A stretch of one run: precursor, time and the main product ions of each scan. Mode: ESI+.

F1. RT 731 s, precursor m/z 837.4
strong (>30%): 313.6 314.6
medium (5-30%): 95.2 109.2 123.2 239.5 245.5 263.5 337.6 338.6 421.7 539.8 540.8 563.8 576.1 577.1 593.1
weak (<5%): 264.5

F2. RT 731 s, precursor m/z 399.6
strong (>30%): 199.3 299.5
medium (5-30%): 83.2 99.1 101.2 143.2 200.3 300.5 399.6
weak (<5%): 125.1 142.3 173.5 225.3 240.3 243.3

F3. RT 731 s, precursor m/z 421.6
strong (>30%): 421.7
medium (5-30%): 147.1 221.3 321.5
weak (<5%): 141.2 173.5 203.2 257.4 322.5 421.7 421.7

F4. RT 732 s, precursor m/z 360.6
strong (>30%): 81.2 109.2 215.4 233.4 261.4 265.5 279.5 311.5
medium (5-30%): 95.2 121.2 123.2 135.3 151.3 153.2 266.5 267.5
weak (<5%): 360.7

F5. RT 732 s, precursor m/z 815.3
strong (>30%): 199.3 299.5 399.6 400.7
medium (5-30%): 173.5 300.5
weak (<5%): 101.2 143.2 200.3 225.3 243.3 421.6

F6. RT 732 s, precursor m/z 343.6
strong (>30%): 67.1 81.2 95.2 109.2 121.2 123.2 133.2 135.3 215.4 233.4 261.4 265.5 279.5
medium (5-30%): 149.3 151.3 295.5

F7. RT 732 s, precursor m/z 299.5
strong (>30%): 57.1 121.2 199.3 203.4 221.4 249.4 267.5 285.5 299.5
medium (5-30%): 69.1 81.2 83.2 93.2 95.2 99.1 133.2 143.2 147.3

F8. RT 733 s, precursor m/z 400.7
strong (>30%): 199.3 200.3 299.5 300.5 400.7
medium (5-30%): 83.2 84.2 99.1 101.2 102.2 125.1 143.2 173.5 201.3 271.4 301.5 333.6
weak (<5%): 383.7

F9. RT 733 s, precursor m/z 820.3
strong (>30%): 421.7 422.7
medium (5-30%): 131.2 146.8 146.9 146.9 147.0 147.1 160.9 171.6 173.5 189.3 210.9 313.6 321.5 344.5 494.5
weak (<5%): 146.8

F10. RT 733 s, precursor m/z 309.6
strong (>30%): 69.1 71.2 81.2 83.2 95.2 97.2 109.2 111.2 123.2 137.3 147.3 161.3 250.5 273.5 277.5 291.6

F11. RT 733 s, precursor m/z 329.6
strong (>30%): 169.3 229.4 265.4
medium (5-30%): 81.2 95.2 109.2 135.3 155.3 246.4 247.4 263.5 270.5 279.5 281.5 283.5 329.5

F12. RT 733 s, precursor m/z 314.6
strong (>30%): 130.3 282.5 314.6
medium (5-30%): 69.1 81.2 95.2 107.2 109.2 121.2 149.2 254.5 255.4 264.5 282.5 283.5 283.5
weak (<5%): 146.8

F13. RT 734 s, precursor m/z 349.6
strong (>30%): 275.5 317.5 349.6 349.6
medium (5-30%): 69.1 81.2 83.2 95.2 97.2 109.2 123.2 133.2 147.3 173.5 273.5 291.6

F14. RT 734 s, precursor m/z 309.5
strong (>30%): 59.1 69.1 71.2 81.2 83.2 95.2 97.2 107.2 109.2 111.2 121.2 123.2 147.3 249.5 277.5 277.5

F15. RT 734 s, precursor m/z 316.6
strong (>30%): 249.4 285.5
medium (5-30%): 81.2 93.2 95.2 121.2 173.5 203.4 221.4 257.4 267.5 281.5 285.4 286.5 316.5 316.6

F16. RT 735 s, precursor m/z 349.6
strong (>30%): 81.2 95.2 275.5 317.5 349.6 349.6
medium (5-30%): 69.1 83.2 89.1 115.2 119.2 121.2 123.2 133.2 173.5 299.5 331.6

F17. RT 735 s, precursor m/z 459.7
strong (>30%): 95.2 109.2 459.7 459.7
medium (5-30%): 81.2 83.2 107.2 115.2 121.2 123.2 133.2 135.3 147.3 155.3 383.6 393.7 411.6 459.8

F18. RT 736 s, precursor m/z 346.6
strong (>30%): 283.5
medium (5-30%): 95.2 111.2 209.4 237.4 265.4 284.5 297.5
weak (<5%): 81.2 109.2 121.2 191.4 201.4 219.4 247.4 298.5

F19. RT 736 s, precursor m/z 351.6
strong (>30%): 351.6
medium (5-30%): 287.4 319.5 351.6
weak (<5%): 69.1 81.2 95.2 109.2 109.2 115.2 119.2 123.2 135.3 291.5 301.5 319.5 333.6

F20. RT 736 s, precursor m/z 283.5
strong (>30%): 95.2 111.2 209.4 237.4 265.4 283.5
medium (5-30%): 67.1 69.1 81.2 83.1 85.1 93.2 107.2 109.2 121.2 135.3 191.4

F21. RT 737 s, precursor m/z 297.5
strong (>30%): 81.2 95.2 111.2 121.2 209.4 237.4 265.4 283.5
medium (5-30%): 69.1 83.1 85.1 93.2 107.2 109.2 135.3 247.4 279.5

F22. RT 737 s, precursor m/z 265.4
strong (>30%): 67.1 81.2 93.2 95.2 109.2 111.2 121.2 135.3 265.4
medium (5-30%): 55.1 83.1 107.2 123.2 133.2 215.4 218.0 265.4 265.5

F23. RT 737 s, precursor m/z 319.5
strong (>30%): 231.4 279.4 287.4 319.5 319.5
medium (5-30%): 81.2 89.1 107.2 109.2 121.2 161.2 166.3 175.2 219.3 259.4 278.5 301.5

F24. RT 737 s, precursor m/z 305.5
strong (>30%): 161.3 273.5
medium (5-30%): 105.2 107.2 119.2 133.2 145.2 147.2 157.3 245.4 255.4 274.5 305.5
weak (<5%): 95.2 131.2 227.4

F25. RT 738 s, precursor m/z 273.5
strong (>30%): 161.3 273.5
medium (5-30%): 91.1 95.2 105.2 107.2 119.2 131.2 133.2 145.2 147.2 153.2 157.3 175.3 227.4 245.4

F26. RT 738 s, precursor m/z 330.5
strong (>30%): 169.3 229.4 246.4 263.5 270.5 330.6
medium (5-30%): 90.1 102.2 107.2 135.3 186.3 217.4 235.4 281.5 295.5 299.5
weak (<5%): 113.2

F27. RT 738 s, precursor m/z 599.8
strong (>30%): 251.3 291.4
medium (5-30%): 252.3 263.3 292.4 349.5 599.9
weak (<5%): 99.2 175.2 350.5 399.6 413.7 599.9

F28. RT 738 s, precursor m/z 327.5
strong (>30%): 81.2 95.2 277.5 295.5 309.5 327.5
medium (5-30%): 69.1 83.2 97.2 109.2 121.2 135.3 149.3 259.5 267.5 327.6 327.7

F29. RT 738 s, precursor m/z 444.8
strong (>30%): 81.2 95.2 109.2 121.2 133.2 135.3 139.2 195.3 227.4 305.5 333.5 337.6 365.6 397.7 429.7
medium (5-30%): 93.2 163.3 167.3

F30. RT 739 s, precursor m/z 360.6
strong (>30%): 215.4 233.4 265.5 311.5
medium (5-30%): 67.1 81.2 95.2 109.2 121.2 123.2 135.3 235.4 261.4 266.5 279.5 297.5

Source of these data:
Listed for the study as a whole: Synechococcus, environmental samples
Mass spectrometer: Orbitrap ID-X
Study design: Interlaboratory comparison of LC-MS analysis of marine dissolved organic matter and algal extracts. Samples include algal extracts (A), a mixture (M), and dilutions/mixtures thereof, with blanks and QC mixes measured in triplicate in positive mode.
Sample: method: Orbitrap ID-X, positive mode, MS2; extract: PPL solid-phase extraction
Project: DOM Interlab-LCMS 2021 - lab13
